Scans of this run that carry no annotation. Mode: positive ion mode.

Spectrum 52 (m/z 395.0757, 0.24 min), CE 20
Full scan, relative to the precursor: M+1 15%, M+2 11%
mz,intensity
152.0616,100
115.0267,73
176.0713,60

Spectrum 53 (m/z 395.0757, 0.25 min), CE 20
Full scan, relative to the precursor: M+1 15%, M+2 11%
mz,intensity
112.0342,100
116.0564,65
113.0388,47
115.0414,47
189.0689,47
316.0880,40
289.0338,36
106.0334,33
160.1153,33

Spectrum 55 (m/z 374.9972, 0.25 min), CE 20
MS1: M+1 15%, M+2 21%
mz,intensity
113.0468,100
301.9978,72
166.0747,58
129.0744,48
145.0228,37
122.9199,34
112.0271,31
177.0576,31
139.9164,28
169.0117,28

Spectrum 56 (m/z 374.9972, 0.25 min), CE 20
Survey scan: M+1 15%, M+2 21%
mz,intensity
117.0374,100
177.0612,74
134.0358,67
109.0245,51
149.0596,51
128.0299,44
288.9777,42
214.9792,39
149.0509,35
198.0697,35
203.0434,35
195.0654,33
153.0269,32

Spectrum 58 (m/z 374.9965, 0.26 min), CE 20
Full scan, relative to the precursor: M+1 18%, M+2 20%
mz,intensity
177.0546,100
149.0562,76
158.9967,73
161.0316,68
101.0371,65
243.0890,62
163.1453,54
142.9995,49
178.0592,49
199.9878,49

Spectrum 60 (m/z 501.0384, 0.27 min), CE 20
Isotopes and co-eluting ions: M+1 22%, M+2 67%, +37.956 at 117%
mz,intensity
113.0419,100
111.0282,35
142.9990,33
158.9966,22
163.0279,22
112.0365,21
143.9943,15
161.0135,14
174.9759,14
176.9860,11
161.0045,11
144.0058,11
321.0202,9
192.9851,9
131.0557,8
145.0193,7
159.9947,7
129.0446,7

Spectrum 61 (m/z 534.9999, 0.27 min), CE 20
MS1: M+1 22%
mz,intensity
444.9869,100
115.0531,88
113.0413,82
446.9953,77
446.0105,31
129.0402,23
448.9745,18
198.9623,17
198.9726,15
134.9005,14
136.9522,14
359.0028,13
161.0126,12
194.9996,11
354.9953,11
232.9499,10
358.9695,10
133.0151,9

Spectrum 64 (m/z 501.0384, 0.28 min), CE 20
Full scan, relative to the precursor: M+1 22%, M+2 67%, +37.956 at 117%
mz,intensity
113.0437,100
111.0292,34
158.9919,26
129.0399,24
161.0082,22
112.0356,19
143.0011,19
321.0156,19
114.0462,17
145.0136,16
174.9747,16
159.9988,14
320.9966,8
144.0018,7
131.0492,6
323.0178,6
114.0525,6
305.0150,6

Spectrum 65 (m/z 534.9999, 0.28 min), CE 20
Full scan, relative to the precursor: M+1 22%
mz,intensity
444.9886,100
198.9665,59
431.9822,53
129.0325,52
285.9850,49
447.0008,49
113.0490,45
444.9661,41
113.0422,41
197.9548,39
161.0213,35
145.0183,34
115.0750,33
161.0134,27
358.9722,24
448.9677,23
113.0333,20
445.9492,19

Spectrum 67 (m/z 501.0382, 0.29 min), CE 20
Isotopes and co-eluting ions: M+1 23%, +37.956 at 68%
mz,intensity
113.0426,100
321.0105,21
112.0334,21
111.0276,20
143.0019,19
145.0151,17
142.9920,16
161.0081,16
163.0323,13
158.9963,12
174.9717,11
175.9782,10
163.0211,9
129.0379,8
323.0270,8
325.0249,8
101.0438,8
224.9595,7

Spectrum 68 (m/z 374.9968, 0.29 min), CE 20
mz,intensity
145.0285,100
101.0439,69
135.0123,61
113.0440,56
130.0522,55
130.0452,54
131.0537,43
115.0200,39
113.0262,32
184.9944,32
216.9841,30
178.0668,27
130.9973,25
177.0646,25
124.0319,24
129.0347,23
132.0653,23
195.0533,22

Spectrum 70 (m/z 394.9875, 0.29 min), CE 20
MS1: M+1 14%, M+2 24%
mz,intensity
159.0044,100
113.0446,81
113.0378,74
101.0427,35
112.0347,34
216.9747,34
133.0527,27
111.0274,16
112.0129,16
122.0545,16
122.9878,16
200.9841,16
128.0361,15
289.0741,15

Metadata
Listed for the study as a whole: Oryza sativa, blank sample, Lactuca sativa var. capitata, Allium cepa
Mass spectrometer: Waters Xevo G2 Q-Tof
Sample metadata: organism: Allium cepa; growth med: soil (promix and vermiculite); cultivar: Focus; tissue: leaf, stem
Title: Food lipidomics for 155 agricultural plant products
